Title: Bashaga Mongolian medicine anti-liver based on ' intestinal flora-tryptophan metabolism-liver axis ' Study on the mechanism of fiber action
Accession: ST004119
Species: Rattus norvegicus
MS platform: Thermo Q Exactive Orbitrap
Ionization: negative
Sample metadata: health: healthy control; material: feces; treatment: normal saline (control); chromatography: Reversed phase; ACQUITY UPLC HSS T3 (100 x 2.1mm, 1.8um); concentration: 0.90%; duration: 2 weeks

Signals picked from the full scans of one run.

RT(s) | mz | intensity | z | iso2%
148 | 557.0457 | 1.3e5 | - | -
148 | 545.1729 | 1.2e5 | - | -
148 | 341.1091 | 1.2e5 | - | -
148 | 413.1308 | 1.1e5 | - | -
148 | 296.0809 | 1.1e5 | - | -
148 | 258.1098 | 1.0e5 | - | -
148 | 677.2136 | 1.0e5 | - | -
148 | 262.1298 | 9.7e4 | - | -
148 | 291.0184 | 9.5e4 | - | -
148 | 424.1831 | 9.5e4 | - | -
148 | 608.1683 | 8.9e4 | - | -
148 | 735.2200 | 8.7e4 | - | -
148 | 855.2602 | 8.6e4 | - | -
148 | 519.1570 | 8.3e4 | - | -
148 | 503.1619 | 8.1e4 | - | -
148 | 255.0181 | 8.1e4 | - | -
148 | 307.0607 | 7.6e4 | - | -
148 | 206.0491 | 7.4e4 | - | -
148 | 563.1839 | 7.2e4 | - | -
148 | 635.2032 | 7.0e4 | - | -
148 | 339.0938 | 6.8e4 | - | -
148 | 160.0243 | 6.6e4 | - | -
148 | 220.0823 | 5.6e4 | - | -
148 | 242.1146 | 5.4e4 | - | -
150 | 172.0608 | 4.9e5 | - | -
150 | 320.0989 | 4.5e5 | - | -
150 | 781.2254 | 3.8e5 | - | -
150 | 154.0501 | 3.7e5 | - | -
150 | 160.0607 | 3.1e5 | - | -
150 | 301.1043 | 2.7e5 | - | -
150 | 234.0076 | 2.7e5 | - | -
150 | 289.1408 | 2.5e5 | - | -
150 | 232.0824 | 2.5e5 | - | -
150 | 216.0510 | 2.3e5 | - | -
150 | 357.0499 | 2.2e5 | - | -
150 | 303.1199 | 2.1e5 | - | -
150 | 452.1414 | 2.0e5 | - | -
150 | 237.0073 | 2.0e5 | - | -
150 | 243.0985 | 1.9e5 | - | -
150 | 270.1098 | 1.9e5 | - | -
150 | 191.0190 | 1.7e5 | - | -
150 | 305.0813 | 1.7e5 | - | -
150 | 320.0448 | 1.6e5 | - | -
150 | 253.0389 | 1.6e5 | - | -
150 | 335.0920 | 1.5e5 | - | -
150 | 191.0556 | 1.5e5 | - | -
150 | 195.0327 | 1.5e5 | - | -
150 | 350.1101 | 1.3e5 | - | -
150 | 246.0619 | 1.3e5 | - | -
150 | 365.0660 | 1.2e5 | - | -
150 | 177.0761 | 1.2e5 | - | -
150 | 232.1189 | 1.2e5 | - | -
150 | 207.0328 | 1.2e5 | - | -
150 | 767.2455 | 1.2e5 | - | -
150 | 249.0075 | 1.2e5 | - | -
150 | 294.0293 | 1.2e5 | - | -
150 | 228.0988 | 1.1e5 | - | -
150 | 190.0715 | 1.1e5 | - | -
150 | 261.0077 | 1.1e5 | - | -
150 | 300.1203 | 1.1e5 | - | -
150 | 373.0894 | 1.0e5 | - | -
150 | 225.0436 | 9.5e4 | - | -
150 | 267.0181 | 9.5e4 | - | -
150 | 287.1251 | 9.2e4 | - | -
150 | 138.0186 | 9.1e4 | - | -
150 | 276.0730 | 9.0e4 | - | -
150 | 219.0507 | 8.5e4 | - | -
150 | 189.0398 | 8.4e4 | - | -
150 | 318.0839 | 7.5e4 | - | -
150 | 330.1311 | 7.5e4 | - | -
150 | 229.0828 | 7.2e4 | - | -
150 | 246.1348 | 7.1e4 | - | -
150 | 241.0023 | 6.9e4 | - | -
150 | 338.0558 | 6.5e4 | - | -
150 | 347.1462 | 6.3e4 | - | -
150 | 226.1195 | 6.0e4 | - | -
150 | 295.0940 | 5.9e4 | - | -
150 | 358.0352 | 5.8e4 | - | -
150 | 345.0398 | 5.7e4 | - | -
150 | 261.0619 | 5.5e4 | - | -
150 | 261.0984 | 4.6e4 | - | -
150 | 323.0994 | 4.4e4 | - | -
152 | 839.2307 | 4.6e5 | - | -
152 | 273.0732 | 4.4e5 | - | -
152 | 204.9808 | 4.3e5 | - | -
152 | 287.9819 | 4.2e5 | - | -
152 | 307.0972 | 3.5e5 | - | -
152 | 251.0232 | 3.2e5 | - | -
152 | 204.0873 | 3.0e5 | - | -
152 | 355.0998 | 2.9e5 | - | -
152 | 677.1780 | 2.8e5 | - | -
152 | 281.0339 | 2.7e5 | - | -
152 | 279.0182 | 2.7e5 | - | -
152 | 170.0451 | 2.4e5 | - | -
152 | 152.0343 | 2.3e5 | - | -
152 | 224.0925 | 2.2e5 | - | -
152 | 260.0777 | 2.1e5 | - | -
152 | 272.0779 | 2.0e5 | - | -
152 | 302.1360 | 2.0e5 | - | -
152 | 238.0718 | 1.9e5 | - | -
